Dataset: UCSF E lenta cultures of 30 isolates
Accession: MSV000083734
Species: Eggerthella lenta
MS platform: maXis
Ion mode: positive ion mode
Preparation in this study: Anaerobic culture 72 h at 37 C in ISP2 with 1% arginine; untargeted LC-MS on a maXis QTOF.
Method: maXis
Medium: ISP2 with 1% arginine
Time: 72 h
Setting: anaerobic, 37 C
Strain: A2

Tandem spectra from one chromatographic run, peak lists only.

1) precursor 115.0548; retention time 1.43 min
strong (>30%): 115.055
weak (<5%): 87.044

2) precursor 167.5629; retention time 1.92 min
strong (>30%): 84.960 98.976 156.057 158.999 165.059
medium (5-30%): 107.063 109.066 122.063 123.078 125.986 140.990 143.997 148.020 149.044 149.070 150.088 151.026 151.097

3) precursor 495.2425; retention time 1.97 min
strong (>30%): 259.116
medium (5-30%): 256.108 260.122

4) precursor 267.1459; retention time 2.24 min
strong (>30%): 84.081 86.097 110.072 120.080 129.103 134.097 136.113 195.161 267.148
medium (5-30%): 82.065 84.044 112.088 136.075 156.079 178.135 180.103 239.147 250.119

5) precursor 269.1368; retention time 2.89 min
strong (>30%): 269.137
weak (<5%): 84.048 86.096 109.031 122.078 128.051 130.067 186.030 191.157 206.083 206.980 211.105 213.125 221.164 233.103 233.167 251.177 256.127

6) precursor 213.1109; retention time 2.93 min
strong (>30%): 213.110
medium (5-30%): 84.960 115.075 125.987 151.063
weak (<5%): 98.070 109.102 128.069 138.038 139.031 148.023 152.038 182.096 184.085 195.065 195.101 197.068 210.081

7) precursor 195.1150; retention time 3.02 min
strong (>30%): 135.043 195.117
medium (5-30%): 83.084 98.062 113.069 123.080 137.055 139.046 148.106 149.108 153.090 155.107 161.053 169.038 169.083 172.057 179.119 182.061

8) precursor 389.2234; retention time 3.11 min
strong (>30%): 195.116
medium (5-30%): 120.083 149.045 191.001 196.118 223.064 225.047
weak (<5%): 86.094 125.036 139.052 192.005 207.033 226.045 299.063

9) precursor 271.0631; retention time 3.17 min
strong (>30%): 271.064
medium (5-30%): 86.097 104.057 108.043 120.082 140.051 153.021 158.128 164.036 165.047 167.060 169.090 195.059 215.076 226.063 243.069 245.098 253.048

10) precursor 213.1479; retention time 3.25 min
strong (>30%): 79.056 81.070 83.086 86.096 93.074 99.081 107.086 109.027 111.081 127.114 135.117 139.040 139.091 149.131 159.120 192.978 195.132 213.145

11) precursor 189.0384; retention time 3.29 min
strong (>30%): 133.015 149.047 167.055
medium (5-30%): 91.059 104.020 118.064 126.051 136.011 148.065 150.043 151.027 156.020 159.143 160.043 170.068 170.109 182.083 187.080

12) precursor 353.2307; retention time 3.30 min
strong (>30%): 77.005 163.072 167.068 250.072 289.184 304.107 314.049 319.125 328.931 336.248 351.211
medium (5-30%): 98.063 118.084 126.050 166.182 179.067 196.136 253.154

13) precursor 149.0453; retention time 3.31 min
strong (>30%): 149.047
medium (5-30%): 115.001 133.011 134.016
weak (<5%): 75.026 88.952 103.001 109.104 121.027 123.081 132.007 144.854 147.081

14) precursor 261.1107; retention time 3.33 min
strong (>30%): 261.111
medium (5-30%): 95.086 98.974 99.081 109.067 119.087 120.066 135.041 144.059 146.099 166.090 172.074 173.079 196.185 203.099 207.032 212.112 215.129

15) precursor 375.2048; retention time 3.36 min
strong (>30%): 373.188
medium (5-30%): 84.047 95.086 144.046 151.074 154.078 159.091 178.939 187.122 189.097 223.035 230.062 293.113 295.235 303.684 323.014 326.696 373.237

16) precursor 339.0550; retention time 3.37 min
strong (>30%): 339.057
medium (5-30%): 151.982 279.117 302.058
weak (<5%): 114.068 130.045 156.062 165.096 181.077 192.060 196.025 211.086 225.018 236.072 246.024 252.040 337.034 337.176

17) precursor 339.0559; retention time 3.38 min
strong (>30%): 120.082 337.163 339.051
medium (5-30%): 103.052 118.081 123.047 140.111 143.052 159.045 221.103 236.284 240.158 261.987 277.146 322.136 324.119 337.083 337.124

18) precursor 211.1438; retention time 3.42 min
strong (>30%): 211.143
medium (5-30%): 83.086 87.044 88.955 105.070 109.062 123.080 125.989 132.962 136.085 153.066 162.054 167.012 167.071 169.080 183.124 183.857 193.083

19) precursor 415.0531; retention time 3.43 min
strong (>30%): 415.052
weak (<5%): 85.068 113.059 120.082 186.144 189.046 198.064 198.989 250.971 258.147 291.194 297.251 326.998 341.195 362.028 369.003 371.255 413.096

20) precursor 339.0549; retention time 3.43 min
strong (>30%): 339.056
weak (<5%): 84.080 85.027 99.080 142.067 151.081 162.995 167.088 179.121 180.003 197.025 253.021 303.050 307.155 319.024 320.135 337.108 337.206

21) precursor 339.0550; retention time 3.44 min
strong (>30%): 339.055
weak (<5%): 93.044 178.019 197.020 204.095 225.038 248.937 254.013 275.060 281.000 283.048 299.060 302.064 320.139 324.985 325.086 337.117 337.158

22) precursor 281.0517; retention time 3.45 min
strong (>30%): 191.002 248.989 265.020 267.001 281.052
medium (5-30%): 179.001 197.022 205.015 207.035 209.016 210.991 223.027 225.042 249.988 250.985 266.023 268.002 268.998

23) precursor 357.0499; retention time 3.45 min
strong (>30%): 91.056 114.102 131.049 165.060 299.062 324.985 337.012 341.018 342.998 355.241
medium (5-30%): 215.069 231.095 249.080 265.019 269.978 283.188 285.008 341.262

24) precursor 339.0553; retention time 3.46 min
strong (>30%): 339.057
medium (5-30%): 116.071 145.102 154.066 165.067 181.077 199.101 223.089 238.151 265.193 283.037 284.050 297.101 301.131 319.153 337.125 337.166 337.193

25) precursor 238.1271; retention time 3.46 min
strong (>30%): 238.128
medium (5-30%): 194.103 223.101
weak (<5%): 93.036 121.100 126.040 126.058 153.024 153.073 166.067 178.074 179.066 179.141 184.037 206.098 209.014 212.984 219.138

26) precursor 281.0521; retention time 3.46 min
strong (>30%): 167.060 248.999 265.020 267.000 279.159 281.052
medium (5-30%): 91.055 149.130 178.012 179.006 191.002 196.023 204.110 205.018 207.036 252.131 253.109 279.126

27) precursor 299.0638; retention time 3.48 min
strong (>30%): 281.049 299.062
medium (5-30%): 86.097 117.016 123.083 166.079 179.104 191.002 220.064 223.019 238.072 249.979 266.033 277.062 282.050 284.706 285.020 285.155

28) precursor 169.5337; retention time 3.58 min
strong (>30%): 148.992 149.021 151.023 158.028 159.022 167.033
medium (5-30%): 76.027 81.068 84.964 99.059 100.937 114.954 123.116 149.042 150.041 158.195 160.015 168.029

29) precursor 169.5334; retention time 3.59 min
strong (>30%): 158.027 159.028 167.031
medium (5-30%): 75.027 76.026 86.955 109.014 109.061 111.085 114.952 132.054 132.963 140.015 141.013 149.020 152.068 158.923 166.015

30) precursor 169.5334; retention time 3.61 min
strong (>30%): 158.026 167.031
medium (5-30%): 93.038 107.039 109.069 113.966 114.954 137.056 140.016 148.935 149.018 159.014 168.029
weak (<5%): 77.021 81.071 91.058 99.062 111.077

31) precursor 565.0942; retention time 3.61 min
strong (>30%): 130.984 279.023 297.033 315.044 325.028 501.080
medium (5-30%): 114.952 148.995 188.972 262.990 280.023 281.003 299.015 316.042 326.029 327.025 343.040 502.079

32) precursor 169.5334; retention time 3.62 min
strong (>30%): 158.025 167.030
medium (5-30%): 75.026 109.065 114.953 140.015 149.021 159.025 166.010 168.028
weak (<5%): 120.035 130.981 144.037 150.022 151.023 151.038 153.137 160.004

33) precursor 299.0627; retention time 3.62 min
strong (>30%): 225.041 248.989 250.967 267.001 268.980 281.052 285.011 286.013 299.064
medium (5-30%): 191.003 192.976 207.032 240.946 265.020 269.980 282.056 283.036 287.005

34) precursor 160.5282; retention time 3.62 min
strong (>30%): 158.027
medium (5-30%): 75.027 76.029 114.953 130.987 132.964 140.015 141.005 148.997 149.021 149.048 151.025 159.026
weak (<5%): 92.057 97.967 110.974 133.010 142.002

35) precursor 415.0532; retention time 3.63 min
strong (>30%): 415.052
weak (<5%): 84.081 113.059 115.054 193.081 210.221 223.064 236.102 251.091 297.035 298.044 306.183 309.931 315.239 337.163 366.996 388.217 413.269

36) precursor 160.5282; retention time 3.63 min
strong (>30%): 158.025
medium (5-30%): 75.026 114.953 130.982 149.020 151.024 159.023
weak (<5%): 140.013 150.016

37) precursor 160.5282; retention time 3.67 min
strong (>30%): 75.025 158.026
medium (5-30%): 93.037 94.041 114.953 118.062 132.001 132.962 133.011 140.017 142.962 149.023 149.045 150.986 151.025 158.144 159.025
weak (<5%): 116.951

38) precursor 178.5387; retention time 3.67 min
strong (>30%): 75.027 114.953 130.982 133.016 140.012 149.019 158.025 167.031
medium (5-30%): 93.035 104.030 112.077 126.954 132.966 134.061 150.011 151.028 159.014 168.029

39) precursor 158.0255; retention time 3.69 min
strong (>30%): 149.021 158.027
medium (5-30%): 91.058 93.038 114.952 130.984 139.991 140.008
weak (<5%): 75.025 90.980 115.959 123.082 125.077 132.963 134.056 148.988 149.045 150.969

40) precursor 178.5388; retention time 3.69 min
strong (>30%): 75.026 130.985 158.027 167.028
medium (5-30%): 114.950 132.963 133.013 140.999 148.996 149.019 149.071 150.013 152.008 158.080 167.005 168.014 169.033 170.956

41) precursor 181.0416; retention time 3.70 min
strong (>30%): 158.025 167.031
medium (5-30%): 75.026 114.952 130.985 133.014 140.015 148.994 149.020 151.024 159.024 168.027
weak (<5%): 132.963 149.044

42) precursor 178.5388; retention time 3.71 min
strong (>30%): 114.951 158.026
medium (5-30%): 75.026 93.039 112.976 122.084 123.092 130.985 132.963 133.015 140.014 148.995 149.017 149.041 150.010 151.024 153.008 167.031

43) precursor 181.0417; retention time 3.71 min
strong (>30%): 158.025 167.030
medium (5-30%): 75.026 114.954 133.016 140.014 149.022 151.025 159.022
weak (<5%): 130.981 132.963 148.994 149.046 168.026 169.031

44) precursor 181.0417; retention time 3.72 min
strong (>30%): 75.026 158.026 167.030
medium (5-30%): 114.954 123.081 130.983 132.964 133.015 140.013 149.021 149.044 150.012 159.020 168.030 169.036
weak (<5%): 131.985 141.004 141.959

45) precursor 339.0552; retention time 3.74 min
strong (>30%): 266.998 285.011 339.057
medium (5-30%): 178.965 191.001 196.978 206.995 250.971 268.003 268.977 269.973 278.982 286.012 301.033 328.046 329.029 337.074 337.166

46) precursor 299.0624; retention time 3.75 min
strong (>30%): 250.968 266.999 268.979 285.011
medium (5-30%): 178.964 192.981 196.975 206.998 222.937 240.947 248.990 252.968 267.999 269.982 278.975 286.013 287.010 299.064

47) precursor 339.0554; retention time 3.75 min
strong (>30%): 266.998 268.980 285.012 339.054
medium (5-30%): 167.079 169.052 178.966 216.091 250.962 282.925 283.036 286.007 292.021 292.998 294.992 299.025 337.113 337.159

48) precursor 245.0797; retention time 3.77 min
strong (>30%): 245.081
medium (5-30%): 75.026 84.086 102.019 113.064 119.085 120.078 124.091 133.019 149.022 183.119 193.998 211.019 224.053 225.037 231.098 232.045 232.090

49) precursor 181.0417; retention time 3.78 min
strong (>30%): 158.025 167.031
medium (5-30%): 75.026 114.953 130.985 133.014 140.014 149.021 149.044 151.023 159.022 168.030
weak (<5%): 150.021 170.033

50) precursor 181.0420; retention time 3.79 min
strong (>30%): 158.025 167.031
medium (5-30%): 75.027 114.953 140.015 149.020 159.025 168.026
weak (<5%): 130.984 133.013

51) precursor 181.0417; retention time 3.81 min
strong (>30%): 158.026 167.031
medium (5-30%): 75.026 140.015 149.020 159.025 168.029
weak (<5%): 130.983 132.964 149.044

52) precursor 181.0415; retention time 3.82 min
strong (>30%): 158.026 167.031
medium (5-30%): 75.026 114.954 140.016 149.021 150.020 159.026 168.031
weak (<5%): 149.048

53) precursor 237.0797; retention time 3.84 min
strong (>30%): 193.018 209.012 211.028 225.042 227.023 237.079
medium (5-30%): 126.056 133.014 134.011 149.044 191.002 194.018 194.997 207.032 210.013 212.030 221.044 228.023

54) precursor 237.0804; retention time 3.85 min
strong (>30%): 193.018 209.013 211.029 225.044 227.025 237.081
medium (5-30%): 133.014 151.028 191.001 192.004 194.017 207.031 210.014 212.027 221.048 222.049 226.046 228.023

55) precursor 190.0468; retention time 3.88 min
strong (>30%): 149.045 159.016 167.056 168.019
medium (5-30%): 75.026 114.952 130.984 131.999 150.012 150.044 157.004 166.013 168.057 169.036 169.053 176.036 179.033 188.041

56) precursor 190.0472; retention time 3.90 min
strong (>30%): 114.954 159.017 168.020
medium (5-30%): 116.952 123.982 126.036 132.964 141.009 141.991 149.043 157.004 160.007 163.021 167.028 167.057 174.930 176.032 180.036

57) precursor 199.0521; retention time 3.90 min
strong (>30%): 159.014 168.020 188.972 190.952
medium (5-30%): 91.058 114.953 115.956 132.004 132.963 141.005 150.011 158.024 160.004 167.031 170.960 174.918 176.035 191.005

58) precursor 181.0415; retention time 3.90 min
strong (>30%): 75.027 114.952 132.964 149.021 158.025 159.019 167.031 168.021
medium (5-30%): 91.058 123.081 132.004 140.016 141.005 148.996 150.009 150.973 160.013 176.039

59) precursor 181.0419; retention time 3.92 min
strong (>30%): 158.025 167.031 168.021
medium (5-30%): 75.027 75.044 97.967 114.953 130.982 132.964 140.015 141.961 149.018 149.046 150.015 151.003 151.024 159.016 176.036

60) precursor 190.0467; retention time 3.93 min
strong (>30%): 91.059 114.953 131.992 132.963 133.015 149.046 150.010 151.018 159.012 161.068 166.009 167.051 168.018 169.024 179.037 180.103 188.048 190.047
